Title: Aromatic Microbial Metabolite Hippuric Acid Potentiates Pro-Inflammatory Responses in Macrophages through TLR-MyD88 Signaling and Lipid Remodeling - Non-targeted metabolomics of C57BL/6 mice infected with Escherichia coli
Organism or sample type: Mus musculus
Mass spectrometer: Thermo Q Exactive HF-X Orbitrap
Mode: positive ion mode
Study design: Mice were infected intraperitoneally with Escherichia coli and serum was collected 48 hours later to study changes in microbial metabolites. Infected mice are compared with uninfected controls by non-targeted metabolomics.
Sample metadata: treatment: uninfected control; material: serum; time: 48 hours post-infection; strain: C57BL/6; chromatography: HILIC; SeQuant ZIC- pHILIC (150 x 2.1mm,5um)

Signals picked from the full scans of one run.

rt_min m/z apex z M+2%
5.33 399.251 3.9e5 - -
5.33 341.193 3.2e5 - -
5.35 202.181 3.5e6 1 -
5.35 496.341 2.1e6 - -
5.35 520.341 1.5e6 - -
5.35 169.257 1.3e6 - -
5.35 160.201 1.2e6 - -
5.35 66.116 9.1e5 - -
5.35 314.147 6.6e5 - -
5.35 522.356 5.1e5 - -
5.35 190.087 4.7e5 - -
5.35 85.139 4.1e5 - -
5.35 332.169 3.2e5 - -
5.37 114.092 4.3e6 - -
5.37 166.084 1.9e6 - -
5.37 62.037 1.3e6 - -
5.37 298.115 9.2e5 - -
5.37 190.083 7.7e5 - -
5.37 166.070 6.6e5 - -
5.37 58.065 5.5e5 - -
5.37 85.126 4.2e5 - -
5.37 166.099 4.0e5 - -
5.37 121.078 3.9e5 - -
5.37 120.070 3.6e5 - -
5.37 405.222 3.4e5 - -
5.39 175.111 3.1e6 - -
5.39 188.069 5.1e5 - -
5.39 166.075 5.1e5 - -
5.39 153.066 4.2e5 - -
5.39 105.070 3.6e5 - -
5.41 118.087 4.4e6 - -
5.41 149.060 1.8e6 - -
5.41 111.081 1.5e6 - -
5.41 167.084 8.8e5 - -
5.41 377.175 8.2e5 - -
5.41 86.129 5.0e5 - -
5.41 221.093 4.1e5 - -
5.41 186.088 3.3e5 - -
5.42 152.100 7.2e5 - -
5.42 140.080 3.8e5 - -
5.42 121.065 3.4e5 - -
5.44 194.085 5.7e6 - -
5.44 114.092 4.6e6 - -
5.44 107.049 2.8e6 1 -
5.44 144.081 1.5e6 1 -
5.44 331.166 7.0e5 - -
5.44 121.075 5.9e5 - -
5.44 93.070 4.5e5 - -
5.44 147.056 3.9e5 - -
5.46 130.050 3.4e6 1 -
5.46 404.219 1.1e6 - -
5.46 128.102 1.1e6 - -
5.46 134.060 3.3e5 - -
5.48 312.183 3.6e5 - -
5.48 196.081 3.3e5 - -
5.50 135.102 5.9e6 - -
5.50 122.081 1.6e6 - -
5.50 149.118 1.2e6 - -
5.50 276.181 6.0e5 - -
5.50 120.084 5.6e5 - -
5.50 158.090 3.4e5 - -
5.52 85.134 1.2e6 - -
5.52 106.087 5.0e5 - -
5.52 354.166 4.5e5 - -
5.52 167.093 3.2e5 - -
5.54 61.039 2.0e6 - -
5.54 129.103 4.7e5 - -
5.56 271.141 3.5e5 - -
5.57 101.060 5.2e5 - -
5.57 211.070 4.9e5 - -
5.57 199.170 4.4e5 - -
5.57 212.089 3.7e5 - -
5.59 88.076 3.6e6 1 -
5.59 154.108 3.7e5 - -
5.61 135.102 6.3e6 - -
5.61 198.088 4.7e6 1 -
5.61 123.056 1.3e6 - -
5.61 85.029 9.4e5 - -
5.61 110.072 3.9e5 - -
5.61 173.165 3.4e5 - -
5.63 141.114 6.2e6 - -
5.63 114.092 4.9e6 - -
5.63 130.087 4.2e6 - -
5.67 168.123 6.5e6 - -
5.67 267.134 3.9e5 - -
5.67 364.137 3.1e5 - -
5.67 119.070 3.1e5 - -
5.69 228.098 6.4e6 - -
5.69 130.087 5.5e6 1 -
5.69 88.076 3.6e6 - -
5.69 455.189 1.1e6 - -
5.69 116.071 3.5e5 - -
5.69 113.048 3.4e5 - -
5.69 330.239 3.2e5 - -
5.69 439.186 3.1e5 - -
5.71 89.060 9.4e5 - -
5.72 102.067 5.3e6 - -
5.72 61.044 8.0e5 - -
5.72 61.036 6.6e5 - -
5.72 78.066 3.5e5 - -
5.74 118.075 8.9e5 - -
5.74 229.102 6.6e5 - -
5.74 108.048 4.5e5 - -
5.74 155.046 3.2e5 - -
5.76 115.087 6.9e5 - -
5.76 95.061 4.0e5 - -
5.78 174.113 5.8e5 - -
5.78 204.144 4.2e5 - -
5.78 180.160 4.0e5 - -
5.78 292.151 3.7e5 - -
5.78 142.117 3.6e5 - -
5.80 172.097 3.2e5 - -
5.82 86.097 7.0e6 - -
5.82 85.029 6.1e6 - -
5.82 163.133 7.2e5 - -
5.82 148.061 3.6e5 - -
5.84 118.076 2.3e6 - -
5.84 109.102 7.0e5 - -
5.84 111.117 4.6e5 - -
5.86 204.119 4.9e6 - -
5.86 204.099 1.2e6 - -
5.86 536.166 4.4e5 - -
5.86 244.112 3.6e5 - -
5.88 51.030 5.7e6 - -
5.88 126.067 9.5e5 - -
5.88 179.005 8.8e5 - -
5.88 158.082 3.6e5 - -
5.89 262.165 4.2e6 1 -
5.89 220.118 1.3e6 - -
5.89 258.109 8.6e5 - -
5.89 268.105 3.5e5 - -
5.91 206.128 6.4e6 - -
5.91 118.093 1.7e6 - -
5.91 313.176 5.2e5 - -
5.91 276.196 4.3e5 - -
5.91 190.091 4.1e5 - -
5.91 213.094 3.9e5 - -
5.91 154.073 3.9e5 - -
5.91 236.113 3.3e5 - -
5.93 118.090 3.6e6 - -
5.93 132.099 1.8e6 - -
5.93 268.141 1.3e6 - -
5.93 250.051 6.6e5 - -
5.93 144.139 5.2e5 - -
5.93 191.111 3.9e5 - -
5.93 242.158 3.9e5 - -
5.93 204.088 3.4e5 - -
5.95 204.148 1.5e6 - -
5.95 148.097 7.1e5 - -
5.95 86.136 5.7e5 - -
5.95 111.067 5.6e5 - -
5.95 329.006 5.1e5 - -
5.95 169.127 5.0e5 - -
5.95 115.095 4.6e5 - -
5.97 118.076 4.4e6 - -
5.97 118.094 2.3e6 - -
5.97 204.134 1.3e6 - -
5.97 126.055 3.7e5 - -
5.99 204.145 1.6e6 - -
5.99 204.140 1.3e6 - -
5.99 304.249 5.5e5 - -
5.99 146.981 4.5e5 - -
6.01 119.084 4.8e6 - -
6.01 235.166 4.7e6 1 -
6.01 205.121 4.3e6 - -
6.01 204.116 4.0e6 - -
6.01 202.212 2.9e6 - -
6.01 132.099 2.8e6 - -
6.01 193.155 1.2e6 - -
6.01 114.055 6.6e5 - -
6.01 222.113 5.0e5 - -
6.03 321.203 2.2e6 - -
6.03 204.132 2.0e6 - -
6.03 204.113 1.6e6 - -
6.03 58.065 1.3e6 - -
6.03 59.073 1.1e6 - -
6.03 166.144 8.0e5 - -
6.03 59.072 5.4e5 - -
6.04 204.106 1.6e6 - -
6.04 204.137 1.0e6 - -
6.04 117.714 7.4e5 - -
6.04 85.027 5.6e5 - -
6.06 189.087 5.1e6 - -
6.06 58.065 2.6e6 - -
6.06 210.080 8.7e5 - -
6.06 423.184 5.6e5 - -
6.06 203.278 5.4e5 - -
6.08 144.102 4.6e6 - -
6.08 202.181 2.0e6 - -
6.08 118.461 1.0e6 - -
6.08 204.974 1.0e6 - -
6.08 51.281 9.9e5 - -
6.08 203.278 9.1e5 - -
6.08 134.109 8.2e5 - -
6.08 133.086 7.3e5 - -
6.10 145.050 3.6e6 - -
6.10 118.098 3.0e6 - -
6.10 118.091 2.6e6 - -
6.10 133.099 1.4e6 - -
6.10 51.281 1.2e6 - -
